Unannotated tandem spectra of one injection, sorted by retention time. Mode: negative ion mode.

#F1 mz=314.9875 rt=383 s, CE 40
295.0105 125
294.9820 999
274.9905 460
266.9847 933
264.9911 136
254.9879 282
246.9996 228
244.9836 222
235.0033 162
228.9884 627
226.9916 377
219.0831 202
216.9883 256
214.9919 151
210.9988 167
206.9868 268
190.9927 183
178.9920 369
140.9948 147
116.9947 136
112.9843 506
68.9944 544

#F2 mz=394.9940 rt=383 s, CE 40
374.9916 425
354.9828 397
334.9899 321
326.9835 167
314.9832 483
306.9788 209
290.9873 106
288.9909 109
286.9941 106
278.9861 109
274.9940 110
270.9990 141
268.9830 163
266.9889 104
250.9925 147
246.9986 106
240.9889 276
238.9914 114
227.2010 999
190.9281 174
146.9376 134
102.9477 108

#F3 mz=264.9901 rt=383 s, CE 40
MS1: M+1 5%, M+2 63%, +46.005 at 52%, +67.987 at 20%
264.9886 999
247.1491 29
246.1463 40
245.1330 33
244.9822 482
244.1312 53
224.9954 74
221.0253 35
216.9884 451
214.9924 39
205.0076 27
204.9893 48
197.0001 52
194.9865 39
178.9916 267
176.9955 61
166.9907 32
154.9914 19
128.9944 55
116.9946 34
112.9839 23
68.9942 20

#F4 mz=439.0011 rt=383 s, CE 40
420.9572 999
418.9940 192
404.9288 148
398.9863 245
378.9881 239
358.9876 127
338.9912 132
330.9855 110
314.9805 155
312.9800 81
302.9862 80
274.9953 89
272.9202 185
270.9992 78
270.9222 92
266.9863 116
264.9909 119
241.1805 83
219.8193 90
216.9896 91
92.9945 101
68.9947 94

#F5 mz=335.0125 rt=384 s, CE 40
314.9832 999
306.9795 196
294.9759 888
274.9923 407
266.9846 841
264.9865 170
254.9830 180
247.0009 194
244.9817 173
231.0062 142
228.9883 573
226.9915 270
218.9856 125
216.9889 211
210.9992 159
204.9881 115
190.9923 202
178.9917 288
170.9858 126
154.9904 124
130.9429 284
115.9192 225

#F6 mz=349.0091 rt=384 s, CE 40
328.9866 999
308.9959 519
300.9875 146
288.9875 623
282.9823 88
280.9852 175
278.9808 131
268.9816 502
264.9873 148
260.9964 119
252.9887 207
248.9964 80
244.9827 82
240.9878 487
238.9919 80
221.2625 97
216.9884 142
202.9924 112
178.9914 99
116.9944 94
115.9193 98
92.9942 78

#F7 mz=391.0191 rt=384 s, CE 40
373.0103 122
370.9894 350
358.9928 383
350.9835 380
342.9570 160
330.9773 361
310.9952 116
306.9992 230
304.9850 89
302.9843 313
298.9881 113
290.9837 156
286.9914 551
284.9704 126
266.9861 999
264.9880 196
262.9932 99
252.9898 90
242.9842 130
216.9886 318
214.9919 133
116.9945 81

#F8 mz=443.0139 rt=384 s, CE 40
422.9895 999
402.9869 787
382.9924 969
362.9838 765
354.9843 321
342.9764 803
334.9927 362
322.9953 418
314.9836 853
290.9869 723
288.9899 377
276.9883 420
268.9836 361
264.9900 348
252.9886 343
240.9893 474
234.9996 338
228.9886 334
202.9917 323
190.9927 342
112.9843 409
102.9553 851

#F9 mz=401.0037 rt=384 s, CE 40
380.9874 601
360.9884 682
340.9804 999
320.9935 302
316.9858 134
314.9872 139
300.9883 319
296.9962 307
294.9778 179
292.9822 329
290.9839 329
276.9898 466
266.9849 294
264.9879 261
256.9827 463
252.9875 251
248.9945 174
228.9883 532
216.9879 196
190.9917 140
178.9918 201
112.9843 170

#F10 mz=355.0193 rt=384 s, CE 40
334.9906 798
314.9828 999
294.9819 417
286.9910 180
274.9924 359
270.9812 156
268.9808 165
266.9833 527
264.9884 181
254.9858 220
247.0000 263
244.9828 174
240.9888 216
231.0058 312
228.9883 424
226.9911 234
216.9885 275
210.9981 369
204.9888 284
190.9917 335
178.9917 191
92.9946 167

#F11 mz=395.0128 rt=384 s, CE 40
374.9865 387
354.9831 429
334.9896 352
326.9824 126
314.9838 532
306.9772 225
290.9867 104
288.9878 119
286.9943 93
278.9866 105
268.9816 150
264.9889 103
246.9998 90
240.9885 250
238.9926 92
227.2010 999
226.9922 93
218.9867 98
202.9921 109
190.9277 163
146.9375 131
102.9477 113

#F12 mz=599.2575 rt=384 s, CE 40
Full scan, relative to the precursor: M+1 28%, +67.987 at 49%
593.7818 19
531.2698 201
463.2828 480
435.0048 21
389.0009 19
354.9815 23
326.9865 33
305.9059 20
296.2671 57
295.2639 999
295.2253 36
290.9888 23
276.9890 19
268.2358 19
238.9901 24
185.0208 40
167.0112 19
112.9848 39
110.9840 24
92.9948 20
78.9577 69
68.9945 22

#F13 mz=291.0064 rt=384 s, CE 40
271.0032 454
270.9804 706
250.9930 999
242.9824 225
240.9882 463
231.0071 93
230.9852 388
222.9992 401
220.9840 112
217.9853 162
217.9582 218
214.9920 94
207.0045 218
204.9885 873
202.9919 586
195.1384 134
186.9982 315
166.9912 197
154.9914 449
116.9945 125
108.9893 126
92.9944 182

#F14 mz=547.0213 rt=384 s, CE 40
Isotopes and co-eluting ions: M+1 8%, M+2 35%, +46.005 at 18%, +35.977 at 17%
527.0253 242
466.9973 238
443.0084 324
423.0055 539
402.9998 572
382.9924 534
362.9817 716
342.9768 837
323.0114 326
314.9846 999
303.0037 444
296.9957 237
292.9855 277
282.9978 454
276.9884 416
264.9904 389
262.9936 237
217.9728 561
217.9336 288
206.8951 330
167.0100 257
78.9577 985

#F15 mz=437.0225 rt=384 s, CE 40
419.9582 118
418.9594 999
416.9995 64
402.9288 119
396.9935 80
376.9870 88
316.9808 68
313.9701 169
313.0099 94
312.9752 556
311.9739 464
293.0027 182
290.9843 68
284.9719 93
272.9949 270
270.9218 311
268.2358 153
266.9852 77
252.9887 251
218.9858 114
96.9590 116
79.9561 180

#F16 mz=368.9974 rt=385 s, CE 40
368.9924 999
348.9869 558
328.9805 835
308.9950 269
302.9862 88
300.9866 183
288.9865 308
284.9962 140
282.9784 100
280.9801 141
278.9848 151
268.9810 179
264.9891 336
252.9884 203
244.9832 256
240.9871 157
219.9743 145
216.9886 261
214.9908 94
205.0061 82
178.9922 126
164.9255 101

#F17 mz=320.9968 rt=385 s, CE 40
320.9948 999
300.9872 966
281.0048 325
280.9834 494
272.9965 282
260.9984 452
254.9857 536
253.1431 293
252.9879 728
240.9878 699
236.9943 310
232.9805 174
216.9884 486
214.9927 154
212.9961 157
209.1539 896
204.9886 272
194.9863 135
166.9917 144
116.9946 156
116.9271 505
92.9943 274

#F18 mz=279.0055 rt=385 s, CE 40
259.0012 894
251.0235 110
250.9925 92
238.9929 999
233.1151 86
231.0079 200
230.9856 119
228.9888 146
221.1174 84
218.9867 547
218.2552 221
211.1315 110
210.9988 355
202.9917 90
192.9893 236
190.9919 524
152.9950 125
142.9915 88
140.9944 102
116.9946 181
96.9588 410
92.9944 176

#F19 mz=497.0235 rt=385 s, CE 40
477.0117 365
457.0003 385
436.9967 413
416.9892 310
393.0148 324
376.9872 249
373.0079 414
352.9997 396
348.8981 220
332.9947 703
326.9866 211
312.9897 785
305.0021 253
302.9851 213
300.9902 218
292.9837 628
284.9967 301
273.0154 214
264.9885 999
246.9982 235
240.9877 234
219.2251 899

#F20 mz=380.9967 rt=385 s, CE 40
380.9922 999
360.9878 488
340.9802 883
320.9942 380
314.9855 106
300.9879 446
294.9792 108
292.9779 133
290.9848 281
280.9801 240
276.9871 145
272.9963 137
266.9856 148
264.9886 171
256.9806 126
252.9881 411
228.9882 218
216.9877 129
180.0341 235
152.9946 148
134.0458 135
78.9573 113

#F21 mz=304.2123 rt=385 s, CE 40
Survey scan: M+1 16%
284.9965 640
283.9801 160
264.9875 999
256.9823 195
244.9818 654
236.9939 116
228.9892 92
224.9964 122
218.2045 219
217.9929 88
216.9886 657
214.9928 130
194.9873 78
190.9920 94
178.9915 392
174.9550 290
154.9911 129
146.9601 202
126.9038 90
116.9946 81
92.9942 119
68.9943 116

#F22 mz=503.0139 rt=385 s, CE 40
503.0117 318
483.0046 163
462.9940 108
442.9984 88
435.9553 347
435.2515 441
402.9889 147
378.9961 74
362.9915 79
358.9959 146
338.9861 89
326.9874 85
318.9821 141
311.9753 268
290.9836 234
267.2328 999
252.9893 134
240.9893 109
228.9899 82
94.9935 74
78.9579 80
68.9947 80

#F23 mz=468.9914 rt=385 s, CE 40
449.0035 213
429.0051 113
408.9942 191
389.0003 245
368.9904 172
364.9841 166
348.9923 213
345.0206 259
344.9767 173
325.0091 501
316.9847 162
314.9889 107
305.0016 672
302.9878 155
292.9837 111
284.9954 570
283.1910 133
278.9860 264
266.9858 145
264.9889 999
228.9884 126
214.9913 115

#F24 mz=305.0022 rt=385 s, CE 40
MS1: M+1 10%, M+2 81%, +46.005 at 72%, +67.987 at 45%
284.9960 538
276.9888 73
264.9878 999
256.9820 152
254.9864 61
244.9821 531
236.9959 56
228.9885 121
224.9956 103
218.8160 90
216.9883 524
214.9920 110
197.0007 91
190.9916 87
178.9916 341
174.9552 225
154.9913 96
146.9597 150
128.9949 64
126.9036 80
116.9949 60
68.9945 106

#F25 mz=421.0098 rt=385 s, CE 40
400.9901 78
380.9860 69
375.2475 506
374.2443 999
360.9901 64
340.9799 103
320.9851 32
316.9785 50
314.9819 34
312.9882 32
300.9873 32
296.9975 36
292.9823 51
290.9843 36
276.9880 37
266.9847 38
264.9875 55
253.2169 377
232.1085 40
228.9887 43
152.9947 143
78.9577 86

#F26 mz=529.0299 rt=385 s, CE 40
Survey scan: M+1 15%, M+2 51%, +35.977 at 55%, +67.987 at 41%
509.0154 187
469.0013 146
425.0145 142
405.0130 185
388.9887 141
385.0066 402
364.9983 430
344.9944 520
342.9800 187
325.0282 173
324.9898 627
317.0013 274
314.9889 154
312.9912 196
304.9852 271
296.9951 371
290.9861 213
276.9881 751
264.9852 148
245.0023 164
238.9936 198
218.2394 999

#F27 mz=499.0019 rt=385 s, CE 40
499.0071 630
479.0088 427
459.0001 263
438.9951 246
418.9924 349
395.0009 202
374.9995 407
354.9974 417
350.9852 215
334.9914 614
314.9850 999
306.9803 228
302.9868 229
290.9864 477
264.9900 450
246.9982 311
240.9882 287
220.7495 391
190.9928 212
178.9921 272
152.9947 239
92.9943 252

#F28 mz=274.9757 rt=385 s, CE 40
274.9766 999
254.9841 998
243.0995 118
235.0029 173
234.9797 112
226.9926 201
214.9921 255
208.9840 102
206.9867 231
206.8973 333
204.9884 56
190.9918 55
178.9914 149
174.9814 93
158.9864 644
156.9202 100
140.9944 135
138.9094 139
130.9913 412
108.9893 68
92.9945 827
68.9944 136

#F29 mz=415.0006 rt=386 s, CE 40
414.9996 999
394.9945 418
374.9935 441
354.9812 404
334.9916 431
328.9812 187
326.9858 357
314.9844 514
310.9925 164
306.9771 316
290.9862 267
286.9944 160
278.9861 191
270.9996 303
268.9826 296
266.9838 205
256.9833 175
250.9935 274
240.9880 366
238.9931 177
222.9980 205
202.9926 224

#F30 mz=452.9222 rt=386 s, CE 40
432.9911 125
412.9932 138
392.9828 160
372.9864 129
364.9859 70
352.9819 152
328.9785 146
326.9890 88
324.9919 78
308.9963 79
304.9836 75
288.9897 105
285.2073 130
276.9902 73
268.9842 85
248.9601 402
240.9891 75
219.9730 172
204.9889 61
180.9720 175
112.9843 999
68.9944 59

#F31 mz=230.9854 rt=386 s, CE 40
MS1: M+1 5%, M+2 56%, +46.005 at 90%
230.9864 999
211.0212 25
210.9988 369
210.9808 99
202.9926 49
190.9920 360
187.9408 29
183.0041 24
182.9868 120
171.0043 26
164.9954 22
162.9993 24
154.9914 37
144.9885 24
142.9928 25
140.9948 102
116.9944 133
116.9276 36
115.9194 35
99.9248 50
92.9947 28
68.9945 146

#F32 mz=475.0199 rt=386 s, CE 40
455.0022 543
435.0067 246
414.9918 478
394.9910 358
374.9901 486
354.9810 274
338.9892 218
328.9851 231
326.9886 441
318.9818 204
302.9883 361
290.9881 175
286.9918 176
252.9906 235
246.9980 227
240.9887 191
238.9922 185
234.9990 184
218.7696 999
112.9845 249
92.9944 178
68.9947 220

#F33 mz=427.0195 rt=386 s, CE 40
406.9928 448
386.9896 471
366.9816 460
358.9926 999
346.9894 325
342.9664 300
340.9865 146
338.9886 157
326.9832 446
318.9827 184
302.9892 176
290.9848 295
283.0002 185
276.9903 153
268.9432 168
262.9934 150
252.9904 227
249.1003 644
248.0973 959
218.7739 159
180.0338 333
179.0262 147

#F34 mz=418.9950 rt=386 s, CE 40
398.9954 167
378.9793 187
374.2445 999
358.9897 166
338.9835 162
334.9911 73
318.9848 108
314.9852 162
302.9880 70
298.9946 71
294.9816 112
290.9844 116
275.0134 110
270.9232 75
266.9846 162
264.9896 76
255.0053 135
234.9984 137
228.9883 101
218.8312 134
216.9896 73
214.9922 88

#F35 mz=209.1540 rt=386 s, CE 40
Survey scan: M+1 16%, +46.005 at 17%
209.1541 999
188.9962 60
188.9790 10
183.1745 16
181.0061 9
180.9886 52
168.9895 16
165.1623 9
165.0908 11
161.0007 28
160.9859 8
145.0079 13
142.9913 68
140.9944 40
125.0007 13
120.9377 9
118.9927 8
104.9945 13
96.9589 60
92.9944 104
87.9238 11
78.9578 132

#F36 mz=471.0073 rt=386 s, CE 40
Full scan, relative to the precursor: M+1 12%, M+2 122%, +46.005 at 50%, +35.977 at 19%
471.0025 999
450.9980 378
430.9935 342
410.9985 207
390.9859 309
366.9804 154
350.9889 158
342.9833 264
340.9846 125
326.9888 235
324.9924 125
314.9890 259
306.9816 213
304.9843 131
278.9873 285
276.9886 126
240.9892 172
228.9889 122
130.9429 269
115.9196 201
112.9845 126
68.9946 150

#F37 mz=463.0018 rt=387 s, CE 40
296.2671 14
295.2641 999
218.8198 19
185.0210 30
167.0101 12
110.9837 20
78.9577 28

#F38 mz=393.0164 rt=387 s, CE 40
372.9942 738
352.9808 999
332.9936 552
325.1317 266
324.9937 194
312.9880 545
306.9764 212
304.9806 250
302.9829 209
292.9819 521
288.9902 173
284.9966 224
278.9865 198
276.9905 196
266.9864 250
264.9875 591
240.9884 270
218.1902 477
216.9883 261
116.9272 279
92.9946 168
68.9946 178

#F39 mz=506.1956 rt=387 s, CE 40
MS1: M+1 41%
437.9583 101
392.4192 45
382.0037 54
341.9865 81
267.2299 67
241.1804 86
218.2271 516
214.9941 50
190.9927 49
170.2138 44
152.9946 100
130.9430 582
115.9194 999
102.1406 46
100.9324 227
78.9578 54

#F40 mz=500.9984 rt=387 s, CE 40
501.0057 550
481.0023 215
460.9920 154
420.9978 149
380.9980 174
377.0273 166
376.9824 235
357.0219 403
356.9774 346
337.0093 639
328.9833 280
326.9875 192
317.0021 673
312.9914 149
310.9923 152
296.9948 999
290.9864 712
276.9887 889
240.9885 274
224.8278 156
218.2125 331
216.9887 155

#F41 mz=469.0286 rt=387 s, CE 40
448.9979 305
429.0156 183
428.9810 158
408.9973 214
388.9900 238
368.9911 219
364.9819 175
345.0169 357
344.9753 196
328.9851 159
325.0080 573
316.9832 177
305.0021 742
300.9900 229
284.9949 791
278.9852 293
266.9858 174
264.9889 999
228.9883 140
112.9842 180
92.9945 160
68.9945 131

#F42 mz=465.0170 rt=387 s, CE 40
444.9995 12
404.9879 12
320.9959 10
300.9888 18
297.2704 127
296.3483 12
296.2674 999
295.2640 275
290.9863 14
280.9842 16
267.2331 43
252.9879 20
185.0209 30
167.0103 11
110.9841 23
78.9578 43
74.0652 14

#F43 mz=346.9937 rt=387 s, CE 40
346.9909 999
326.9839 556
306.9774 784
298.9892 95
286.9908 160
278.9841 369
266.9822 112
258.9994 114
256.9818 66
240.9887 371
238.9917 169
222.9969 83
219.7936 63
219.7670 77
218.9852 70
202.9899 79
190.9915 99
178.9904 67
116.9939 80
112.9843 168
92.9940 86
68.9945 134

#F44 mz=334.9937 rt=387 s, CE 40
334.9898 999
314.9841 836
306.9793 151
294.9770 685
274.9928 243
266.9849 631
264.9885 138
254.9825 115
247.0012 165
244.9825 138
231.0037 90
228.9887 504
226.9918 206
218.9865 114
216.9892 166
210.9983 136
190.9924 145
178.9923 149
170.9851 89
154.9908 98
130.9431 255
115.9193 253

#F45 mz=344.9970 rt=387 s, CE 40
324.9955 713
316.9840 123
304.9886 595
296.9958 153
284.9990 601
280.9819 453
278.9841 306
276.9886 339
266.9865 118
264.9879 999
256.9824 432
240.9868 178
238.9923 172
236.9957 88
228.9881 376
220.0941 225
218.9869 161
214.9925 120
197.0019 84
190.9918 198
140.9950 80
116.9946 114

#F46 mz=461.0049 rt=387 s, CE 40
461.0000 999
440.9916 430
420.9825 431
400.9871 502
380.9829 316
360.9934 312
354.9845 174
352.9831 273
340.9888 288
325.1289 153
316.9857 159
314.9854 312
312.9891 195
302.9861 175
296.9926 184
288.9897 212
276.9893 292
268.9835 163
264.9888 371
252.9877 198
240.9881 267
229.0092 199

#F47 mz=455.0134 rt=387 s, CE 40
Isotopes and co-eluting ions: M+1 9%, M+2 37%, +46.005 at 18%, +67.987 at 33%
434.9948 268
414.9884 206
394.9883 216
374.9845 265
354.9766 178
351.0052 213
346.9940 87
330.9992 501
328.9841 121
326.9846 191
310.9919 484
307.0011 73
304.9848 73
290.9854 999
287.2228 513
286.9962 103
268.9842 76
240.9883 250
218.1551 233
218.1279 148
92.9948 94
78.9580 114

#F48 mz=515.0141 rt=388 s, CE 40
515.0139 422
495.0071 125
474.9962 181
454.9975 208
390.9981 213
370.9936 228
350.9839 423
330.9779 301
322.9925 193
311.0118 198
302.9857 463
291.0050 240
287.2234 263
270.9984 304
264.9890 203
250.9927 145
242.9432 509
227.2015 223
219.9179 419
174.9552 999
152.9948 120
146.9600 539

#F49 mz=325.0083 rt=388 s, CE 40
304.9854 999
284.9975 360
282.1243 100
282.0760 54
276.9882 154
264.9876 711
256.9825 226
254.9828 105
244.9799 168
240.9881 58
238.9930 54
228.9885 120
224.9962 69
219.8397 112
218.9867 83
216.9888 194
214.9925 130
197.0017 71
190.9919 105
178.9919 114
92.9944 100
68.9943 99

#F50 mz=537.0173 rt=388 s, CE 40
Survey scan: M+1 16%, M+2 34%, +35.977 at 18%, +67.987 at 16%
517.0107 318
497.0069 179
476.9855 146
456.9907 250
436.9896 170
433.0045 159
416.9816 118
413.0010 339
392.9945 532
388.9847 140
372.9865 676
352.9818 999
322.9909 161
302.9861 385
300.9898 177
272.9954 126
264.9869 124
216.9888 151
152.9956 122
112.9844 187
92.9948 130
78.9576 197

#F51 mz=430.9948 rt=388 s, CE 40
430.9986 999
410.9891 511
390.9808 621
370.9887 501
350.9840 490
342.9845 201
330.9834 263
326.9884 213
314.9839 260
310.9948 173
306.9760 266
302.9817 370
278.9861 245
264.9903 209
262.9923 172
246.9990 257
240.9894 231
228.9890 186
226.9921 187
222.9988 179
219.9481 400
78.9578 237

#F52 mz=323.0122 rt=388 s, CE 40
302.9824 999
282.9746 676
274.9910 91
266.9867 98
262.9926 313
256.9818 109
254.9821 297
252.9879 128
242.9857 169
236.9940 97
234.9993 182
232.9816 85
219.2600 102
219.0036 85
216.9886 613
214.9913 221
198.9977 104
178.9920 160
166.9918 152
154.9903 81
116.9946 150
92.9943 132

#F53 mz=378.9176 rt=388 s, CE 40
360.9930 61
358.9906 293
338.9833 316
318.9775 360
298.9929 95
290.9841 334
288.9910 70
278.9887 76
271.0011 81
268.9851 61
252.9885 140
250.9918 108
243.1000 58
242.9431 215
240.9881 83
202.9921 71
180.0335 61
174.9551 999
146.9600 496
118.9652 60
112.9843 110
68.9944 79

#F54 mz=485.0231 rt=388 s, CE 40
465.0017 132
445.0002 93
404.9865 98
376.9852 70
360.9916 119
340.9798 177
338.9874 84
336.9890 65
320.9958 92
300.9905 116
290.9859 143
288.2255 400
287.2222 999
285.2083 82
272.9958 70
269.2114 99
264.9899 78
252.9898 126
240.9897 73
92.9945 74
78.9577 115
68.9943 63

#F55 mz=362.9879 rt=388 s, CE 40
362.9921 969
342.9833 698
322.9907 751
314.9846 171
302.9835 999
294.9828 129
283.0004 227
276.9902 104
274.9916 130
272.9966 93
266.9845 163
262.9915 179
256.9828 231
252.9887 151
234.9988 126
228.9882 198
226.9918 98
214.9923 115
190.9921 113
178.9921 105
158.9770 217
130.9822 99

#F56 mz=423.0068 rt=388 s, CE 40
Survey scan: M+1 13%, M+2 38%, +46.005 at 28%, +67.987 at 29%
402.9872 326
382.9898 331
376.2499 498
362.9839 381
342.9792 392
339.0051 150
334.9914 113
318.9985 387
316.9857 131
314.9829 323
302.9889 126
298.9913 727
278.9849 999
274.9940 130
266.9869 147
255.2328 426
254.2204 239
248.9962 122
228.9888 185
218.2026 376
116.9947 114
78.9578 139

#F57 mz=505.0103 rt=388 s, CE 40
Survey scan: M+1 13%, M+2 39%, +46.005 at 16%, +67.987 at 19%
505.0048 468
485.0023 326
464.9929 175
444.9977 240
424.9848 191
421.0024 136
404.9835 124
401.0002 165
380.9948 438
376.9848 165
360.9866 424
356.9959 122
340.9825 999
310.9958 114
290.9838 511
288.9904 197
268.2344 162
267.2316 163
264.9889 154
252.9885 118
221.9533 299
68.9945 136

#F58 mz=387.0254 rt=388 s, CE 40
366.9875 999
346.9919 736
326.9825 914
318.9772 347
306.9993 314
306.9824 364
302.9866 390
290.9846 371
286.9946 225
282.9809 476
278.9826 305
266.9870 221
263.0147 331
254.9846 243
252.9893 226
243.0059 325
240.9883 443
238.9924 230
222.9984 536
218.2267 562
216.9890 508
202.9919 336

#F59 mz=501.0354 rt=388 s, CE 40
481.0208 206
461.0013 201
400.9915 277
380.9887 263
377.0245 264
376.9819 283
357.0231 412
356.9785 366
337.0082 648
328.9842 246
326.9857 205
317.0018 760
310.9928 178
296.9951 999
290.9847 577
288.9895 169
276.9889 822
266.9850 174
246.9973 174
240.9883 254
221.1755 194
221.1503 233

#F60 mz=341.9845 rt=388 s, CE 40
341.9839 999
322.9905 163
302.9833 165
301.9923 40
282.9994 48
282.9750 30
274.8845 38
274.0783 80
262.9918 32
256.9829 29
234.9968 32
230.0867 30
228.9876 31
218.0436 148
216.9881 54
214.9915 30
206.8972 90
121.9903 89
91.9800 122
68.9942 40
64.9690 432
63.9611 132

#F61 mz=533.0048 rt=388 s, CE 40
533.0061 87
513.0020 51
465.2875 165
464.2847 386
412.9937 51
369.0191 74
368.9774 74
349.0097 130
340.9846 77
329.0024 138
322.9934 46
308.9953 171
302.9865 65
297.2707 194
296.2671 999
295.2634 376
290.9870 53
288.9881 149
252.9901 68
218.0599 46
218.0206 102
78.9579 55

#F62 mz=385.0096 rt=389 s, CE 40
364.9812 200
344.9753 139
324.9884 114
316.9798 54
304.9804 77
296.9933 39
281.0038 67
278.9843 106
276.9865 88
266.9851 58
264.9893 34
260.9947 67
256.9824 32
248.9601 130
240.9879 109
236.9954 36
228.9873 63
219.0670 54
216.9887 51
180.9718 122
112.9843 999
92.9943 36

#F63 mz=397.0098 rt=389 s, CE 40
376.9886 827
356.9743 910
336.9885 669
329.1751 999
328.9803 412
316.9875 426
308.9963 318
296.9967 266
290.9847 879
288.9870 535
276.9855 296
272.9939 190
268.9798 371
266.9871 192
252.9853 315
240.9879 608
192.9280 435
146.9223 270
115.9190 165
112.9841 225
90.9323 519
68.9944 220

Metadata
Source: Edwardsiella tarda
Acquired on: Agilent 6470A
Strain: ATCC 15947
Material: Bacterial cells
Time: 5 h
Treatment: control (no arginine)
Medium: M9 minimal medium
Sample: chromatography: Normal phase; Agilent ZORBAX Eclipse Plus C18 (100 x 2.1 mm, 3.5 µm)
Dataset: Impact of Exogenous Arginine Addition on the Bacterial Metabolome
